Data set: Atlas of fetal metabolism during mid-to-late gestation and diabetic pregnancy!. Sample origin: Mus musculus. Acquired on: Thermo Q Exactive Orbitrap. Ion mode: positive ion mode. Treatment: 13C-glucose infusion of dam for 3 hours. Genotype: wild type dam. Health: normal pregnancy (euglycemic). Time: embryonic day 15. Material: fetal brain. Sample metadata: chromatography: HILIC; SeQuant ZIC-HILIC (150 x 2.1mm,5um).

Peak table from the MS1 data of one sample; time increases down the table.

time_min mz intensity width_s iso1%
16.23 373.9436 1.7e4 207 -
16.23 221.0163 1.3e4 285 -
16.23 277.0938 9.9e3 221 -
16.23 256.9824 8.6e3 231 -
16.23 352.9701 8.1e3 186 -
16.23 245.0191 5.5e3 122 -
16.23 334.9599 4.7e3 91 -
16.23 282.9718 4.5e3 52 -
16.29 294.0241 9.4e3 211 -
16.29 104.0822 6.1e3 125 -
16.29 100.0395 5.0e3 83 -
16.29 121.9729 4.9e3 24 -
16.29 245.1487 4.7e3 21 -
16.29 352.9198 4.4e3 101 -
16.29 174.1485 4.3e3 59 -
16.29 118.0904 3.9e3 17 -
16.29 174.0756 3.9e3 76 -
16.35 212.0745 1.5e4 35 -
16.35 212.1185 1.2e4 73 -
16.35 437.9233 9.5e3 190 -
16.35 144.0426 8.4e3 227 -
16.35 453.9009 7.5e3 203 -
16.35 268.1896 3.9e3 66 -
16.41 274.9930 3.2e4 221 -
16.41 370.9806 1.6e4 255 -
16.41 240.0472 8.6e3 255 -
16.41 403.9362 8.3e3 235 -
16.41 156.9901 5.7e3 49 -
16.41 271.2257 4.9e3 160 -
16.41 137.9800 4.5e3 98 -
16.41 354.0342 4.4e3 59 -
16.47 257.9665 8.1e3 238 -
16.47 325.9594 6.0e3 129 -
16.47 450.0087 5.8e3 157 -
16.47 342.1686 5.2e3 191 -
16.47 128.0816 4.8e3 49 -
16.47 206.1386 4.4e3 161 -
16.47 289.9330 4.3e3 69 -
16.52 212.0611 6.1e4 77 -
16.52 311.9437 9.2e3 197 -
16.52 104.0742 8.3e3 147 -
16.52 337.9393 5.6e3 182 -
16.58 250.9933 3.1e4 207 -
16.58 216.0474 1.0e4 217 -
16.58 199.9793 6.5e3 189 -
16.58 260.9967 5.2e3 104 -
16.58 198.0163 4.9e3 66 -
16.64 212.0119 6.2e4 104 7
16.64 151.0862 5.7e3 177 -
16.64 419.9135 4.7e3 122 -
16.64 220.1321 4.3e3 45 -
16.64 415.9142 4.3e3 90 -
16.70 143.0392 1.6e5 275 -
16.70 197.0164 7.1e4 245 -
16.70 351.9360 3.9e4 207 14
16.70 378.8991 2.1e4 203 -
16.70 104.0427 6.6e3 164 -
16.70 91.0540 4.7e3 83 -
16.70 183.0973 4.0e3 46 -
16.75 72.0813 2.2e4 341 -
16.75 212.0726 1.4e4 49 -
16.75 156.0023 7.3e3 157 -
16.75 223.9793 5.5e3 200 -
16.81 212.0635 3.9e4 28 -
16.81 251.9772 2.3e4 218 -
16.81 233.9669 1.5e4 224 -
16.87 173.0165 1.6e4 196 -
16.87 269.0035 1.2e4 203 -
16.87 334.9598 4.0e3 21 -
16.87 375.9238 3.8e3 28 -
16.93 102.0131 8.1e3 265 -
16.93 158.9216 4.8e3 49 -
16.93 434.8661 4.1e3 28 -
16.98 89.1076 9.4e4 323 -
16.98 188.0914 5.6e3 125 -
16.98 321.9119 4.9e3 136 -
16.98 118.0818 4.4e3 125 -
16.98 299.9553 4.3e3 83 -
17.04 298.9587 4.5e3 42 -
17.04 174.0129 4.0e3 38 -
17.10 212.0154 3.4e4 25 -
17.10 297.9590 3.3e4 269 -
17.10 257.1518 1.7e4 101 -
17.10 216.1226 5.6e3 132 -
17.10 190.1434 5.2e3 195 -
17.10 203.9930 4.9e3 49 -
17.10 153.1269 4.3e3 66 -
17.10 135.0801 4.1e3 35 -
17.10 259.9620 3.8e3 42 -
17.16 538.8374 6.3e3 161 -
17.16 180.0023 5.8e3 157 -
17.16 223.9854 5.3e3 154 -
17.16 84.0448 3.9e3 42 -
17.22 274.9429 1.7e4 189 -
17.22 222.9648 5.9e3 28 -
17.22 155.9897 5.5e3 168 -
17.22 261.9451 5.1e3 94 -
17.28 212.1293 5.7e4 21 8
17.28 273.9590 4.9e4 214 -
17.28 374.9019 2.7e4 220 -
17.28 174.0005 1.8e4 192 -
17.28 300.9218 1.1e4 196 -
17.28 171.1372 9.8e3 124 -
17.28 144.1380 5.0e3 234 -
17.28 316.9899 4.7e3 178 -
17.34 137.9835 3.1e4 349 -
17.34 418.8915 2.4e4 217 -
17.34 212.0535 1.9e4 90 -
17.34 199.9954 1.1e4 196 -
17.34 118.1001 7.9e3 173 -
17.34 438.8387 7.6e3 214 -
17.34 536.8611 6.4e3 200 -
17.34 136.9459 4.5e3 56 -
17.34 142.1223 4.5e3 56 -
17.39 437.8973 6.3e3 193 -
17.39 335.1563 5.9e3 276 -
17.39 112.0757 4.2e3 63 -
17.39 156.9901 3.7e3 34 -
17.45 212.1265 5.1e4 21 -
17.45 120.9721 4.2e4 292 15
17.45 212.0745 1.1e4 55 -
17.45 215.9728 8.0e3 182 -
17.45 458.8841 6.6e3 66 -
17.45 172.1690 4.5e3 62 -
17.45 90.1110 4.4e3 199 -
17.51 126.0524 1.9e4 69 -
17.51 359.9208 8.6e3 230 -
17.51 356.0045 5.4e3 178 -
17.51 419.8910 5.3e3 175 -
17.51 258.9277 4.6e3 24 -
17.51 375.9013 4.3e3 52 -
17.51 384.2192 4.1e3 56 -
17.57 219.9822 3.4e4 213 -
17.57 162.9286 3.3e4 302 -
17.57 195.9822 3.0e4 171 -
17.57 178.9681 9.3e3 101 -
17.57 244.9324 4.9e3 80 -
17.62 203.9552 3.1e4 286 -
17.62 260.9110 5.4e3 42 -
17.68 296.9249 2.8e4 118 -
17.68 384.9039 9.7e3 84 -
17.68 218.8948 8.6e3 111 -
17.68 222.9456 7.2e3 149 -
17.68 138.0702 5.5e3 90 -
17.68 95.0398 5.4e3 138 -
17.68 161.9983 5.1e3 114 -
17.68 240.9178 5.1e3 56 -
17.68 153.0503 4.7e3 77 -
17.68 284.8663 4.6e3 28 -
17.68 225.1223 4.4e3 17 -
17.75 340.9144 2.4e4 101 -
17.75 422.8632 1.4e4 72 -
17.75 202.0680 1.3e4 275 -
17.75 196.9663 9.7e3 185 -
17.75 244.9018 5.8e3 21 -
17.75 180.9035 4.2e3 56 -
17.80 136.9495 1.6e4 188 -
17.80 262.9372 1.0e4 52 -
17.80 198.9611 7.0e3 62 -
17.80 252.0481 6.5e3 259 -
17.80 251.0536 6.2e3 242 -
17.80 138.0658 3.8e3 24 -
17.85 186.9435 8.7e4 55 11
17.85 202.9211 7.4e4 51 -
17.85 164.9296 3.9e4 55 -
17.85 218.9479 3.0e4 52 -
17.85 280.2624 2.6e4 17 -
17.85 362.8963 1.9e4 48 -
17.85 406.8859 1.9e4 41 -
17.85 299.3044 1.6e4 13 -
17.85 340.0399 1.2e4 48 -
17.85 524.8553 1.1e4 38 -
17.85 212.0496 1.1e4 41 -
17.85 306.9273 9.4e3 55 -
17.85 528.8274 8.5e3 41 -
17.85 139.0290 7.6e3 124 -
17.85 264.9327 7.2e3 41 -
17.85 384.8782 7.2e3 24 -
17.85 462.8562 7.0e3 55 -
17.85 146.9251 6.6e3 38 -
17.85 490.8680 5.9e3 21 -
17.85 280.9103 5.7e3 21 -
17.85 278.9269 5.3e3 49 -
17.85 252.0244 4.3e3 21 -
17.91 226.9357 6.5e4 38 13
17.91 292.9071 4.8e4 27 13
17.91 268.8923 4.7e4 34 -
17.91 180.9634 2.8e4 47 -
17.91 226.9035 1.8e4 27 -
17.91 296.0503 1.7e4 68 -
17.91 159.1681 1.7e4 75 -
17.91 186.9113 1.6e4 41 -
17.91 362.0217 1.2e4 30 -
17.91 328.9089 1.2e4 31 -
17.91 284.9191 1.2e4 34 -
17.91 402.0141 9.4e3 31 -
17.91 450.8493 8.2e3 20 -
17.91 306.9009 8.2e3 20 -
17.91 596.8323 7.5e3 13 -
17.91 424.0218 7.4e3 31 -
17.91 204.9221 7.1e3 34 -
17.91 608.8372 6.3e3 27 -
17.91 177.1481 5.2e3 107 -
17.91 352.8744 4.6e3 13 -
17.91 692.8196 4.6e3 24 -
17.91 223.0495 3.8e3 20 -
17.97 484.8936 4.5e4 37 -
17.97 206.9428 3.8e4 51 -
17.97 358.8785 2.9e4 27 -
17.97 250.9322 2.4e4 51 -
17.97 308.8847 2.3e4 27 -
17.97 398.8711 2.3e4 24 -
17.97 374.8558 1.5e4 27 -
17.97 530.8127 1.4e4 17 -
17.97 414.8482 1.1e4 24 -
17.97 266.8959 1.0e4 24 -
17.97 356.8544 6.0e3 13 -
18.02 312.9061 2.2e4 27 -
18.02 464.8424 2.1e4 24 -
18.02 356.8958 1.7e4 31 -
18.02 378.8759 1.7e4 58 -
18.02 286.9272 1.3e4 31 -
18.02 570.8075 9.5e3 13 -
18.02 542.8551 8.0e3 17 -
18.02 198.0964 7.3e3 243 -
18.02 506.8491 7.1e3 30 -
18.02 546.7910 7.0e3 17 -
18.02 294.9218 6.2e3 13 -
18.02 201.1229 4.7e3 38 -
18.02 186.0449 4.7e3 86 -
18.02 153.0905 4.7e3 149 -
18.08 158.1647 1.9e5 68 -
18.08 444.8491 1.2e4 30 -
18.08 405.1980 1.2e4 310 -
18.08 440.8751 8.0e3 62 -
18.08 168.0433 7.2e3 272 -
18.08 220.1814 6.4e3 279 -
18.08 484.8411 6.1e3 24 -
18.08 550.8104 6.1e3 23 -
18.13 539.8439 6.8e3 14 -
18.13 611.8662 6.7e3 21 -
18.13 562.8148 6.0e3 17 -
18.19 674.8360 5.2e4 24 12
18.19 842.8003 4.2e4 24 -
18.19 552.8085 2.5e4 31 -
18.19 579.8632 2.4e4 27 -
18.19 212.0326 2.4e4 75 -
18.19 937.7734 2.2e4 24 -
18.19 696.8177 1.8e4 24 -
18.19 760.7908 1.5e4 24 -
18.19 759.3193 1.3e4 17 62
18.19 128.9468 1.3e4 21 -
18.19 782.7736 1.3e4 27 -
18.19 707.8079 1.1e4 17 -
18.19 801.3102 1.0e4 17 106
18.19 665.8166 9.8e3 17 -
18.19 633.3465 9.4e3 24 -
18.19 706.3380 8.7e3 20 -
18.19 791.7905 8.2e3 17 -
18.19 720.7740 8.0e3 24 -
18.19 749.7992 7.7e3 14 -
18.19 804.7545 7.7e3 27 -
18.19 678.7844 6.3e3 20 -
18.25 632.8451 1.3e5 27 11
18.25 716.8270 1.2e5 27 12
18.25 402.8808 1.2e5 31 -
18.25 548.8631 1.1e5 31 8
18.25 800.8092 1.0e5 24 11
18.25 424.8628 7.9e4 31 -
18.25 884.7914 7.4e4 27 13
18.25 380.8731 7.4e4 31 -
18.25 654.8268 6.8e4 27 9
18.25 694.8452 6.5e4 27 9
18.25 663.8450 5.1e4 24 -
18.25 758.8180 4.8e4 24 16
18.25 705.8360 4.6e4 24 -
18.25 738.8088 4.4e4 24 -
18.25 142.0051 4.3e4 54 -
18.25 621.8542 4.1e4 24 -
18.25 676.8086 4.1e4 27 -
18.25 128.9143 4.1e4 24 -
18.25 256.0580 4.1e4 97 -
18.25 778.8274 3.8e4 31 -
18.25 727.8175 3.7e4 24 -
18.25 822.7911 3.6e4 24 -
18.25 590.8538 3.6e4 24 -
18.25 685.8268 3.5e4 24 -
18.25 128.9689 3.5e4 17 -
18.25 769.8086 3.3e4 24 -
18.25 747.8270 3.2e4 24 -
18.25 508.8449 3.2e4 31 -
18.25 601.8448 3.2e4 24 -
18.25 926.7830 3.1e4 24 -
18.25 592.8265 3.0e4 31 -
18.25 811.8001 3.0e4 24 -
18.25 643.8358 3.0e4 24 -
18.25 906.7730 2.9e4 24 -
18.25 789.8183 2.8e4 24 -
18.25 853.7909 2.7e4 24 -
18.25 228.9502 2.5e4 68 -
18.25 698.7912 2.5e4 31 -
18.25 895.7822 2.4e4 24 -
18.25 559.8543 2.3e4 24 -
18.25 128.9364 2.1e4 31 -
18.25 862.8102 1.9e4 27 -
18.25 184.9608 1.8e4 55 -
18.25 873.8010 1.8e4 24 -
18.25 143.9844 1.7e4 38 -
18.25 168.8873 1.7e4 24 -
18.25 864.7814 1.7e4 17 -
18.25 979.7647 1.6e4 20 -
18.25 946.7932 1.6e4 27 -
18.25 168.9698 1.6e4 17 -
18.25 780.7994 1.5e4 24 -
18.25 990.7557 1.5e4 17 -
18.25 612.8358 1.4e4 20 -
18.25 166.9745 1.4e4 82 -
18.25 169.0025 1.3e4 31 -
18.25 675.3374 1.2e4 20 51
18.25 717.3292 1.2e4 14 122
18.25 948.7628 1.1e4 17 -
18.25 928.7543 1.0e4 20 -
18.25 528.8533 9.7e3 21 -
18.25 623.8267 9.4e3 17 -
18.25 927.2830 8.9e3 17 -
18.25 844.7712 8.7e3 21 -
18.25 517.8632 8.4e3 20 -
18.25 686.3277 8.4e3 14 -
18.25 770.3106 8.2e3 14 -
18.25 506.8718 8.0e3 17 -
18.25 833.7814 7.9e3 17 -
18.25 658.7712 7.9e3 20 -
18.25 917.7624 7.6e3 17 -
18.25 790.3197 7.0e3 17 -
18.25 581.8353 6.8e3 17 -
18.25 70.3157 5.3e3 14 -
18.25 219.0982 5.2e3 51 -
18.30 274.9350 2.3e5 27 3
18.30 380.8988 1.9e5 34 5
18.30 526.8813 1.6e5 31 7
18.30 340.8806 1.5e5 31 5
18.30 358.9170 1.3e5 31 -
18.30 486.8629 9.3e4 31 -
18.30 212.9351 8.9e4 21 -
18.30 464.8810 7.8e4 31 5
18.30 252.9274 7.4e4 31 -
18.30 570.8449 6.6e4 31 7
18.30 610.8631 6.5e4 31 -
18.30 446.8445 6.5e4 31 -
18.30 968.7738 4.4e4 24 17
18.30 442.8991 4.0e4 31 -
18.30 208.9379 3.4e4 34 -
18.30 105.0424 3.2e4 27 -
18.30 147.9977 2.4e4 24 -
18.30 614.8096 2.3e4 27 -
18.30 486.8368 2.3e4 31 -
18.30 831.8092 2.2e4 24 -
18.30 216.0657 2.0e4 65 -
18.30 530.8290 1.9e4 27 -
18.30 358.8913 1.7e4 27 -
18.30 915.7924 1.5e4 20 -
18.30 636.7922 1.4e4 24 -
18.30 664.3465 1.2e4 17 -
18.30 165.0116 1.0e4 34 -
18.30 843.3016 9.9e3 17 -
18.30 885.2935 7.9e3 17 117
18.30 748.3285 7.3e3 17 -
18.30 81.0174 6.6e3 323 -
18.37 140.9711 6.1e4 65 -
18.37 128.9575 1.7e4 27 -
18.37 850.7870 1.7e4 21 -
18.37 808.7949 1.6e4 17 -
18.37 257.0985 1.5e4 34 -
18.37 892.7778 1.3e4 17 -
18.37 934.7697 1.2e4 17 -
18.37 693.8133 1.0e4 24 -
18.37 755.8137 9.7e3 21 -
18.37 104.0084 9.2e3 21 -
18.42 128.9932 2.2e4 24 -
18.42 766.8050 2.0e4 14 -
18.42 724.8131 2.0e4 14 -
18.42 640.8317 1.9e4 14 -
18.42 682.8224 1.8e4 14 -
18.42 713.8226 1.5e4 17 -
18.42 861.7770 1.5e4 14 -
18.42 629.8406 1.5e4 14 -
18.42 671.8314 1.4e4 14 -
18.42 598.8403 1.3e4 21 -
18.42 735.8044 1.3e4 14 -
18.42 777.7958 1.2e4 24 -
18.42 168.9529 1.1e4 27 -
18.42 651.8222 1.0e4 24 -
18.42 118.0055 7.9e3 58 -
18.48 542.8551 5.3e4 13 -
18.48 356.8544 3.9e4 13 -
18.48 564.8369 3.4e4 13 -
18.48 648.8189 3.1e4 13 -
18.48 732.8006 2.9e4 14 -
18.48 418.8549 2.7e4 13 -
18.48 816.7828 2.6e4 14 -
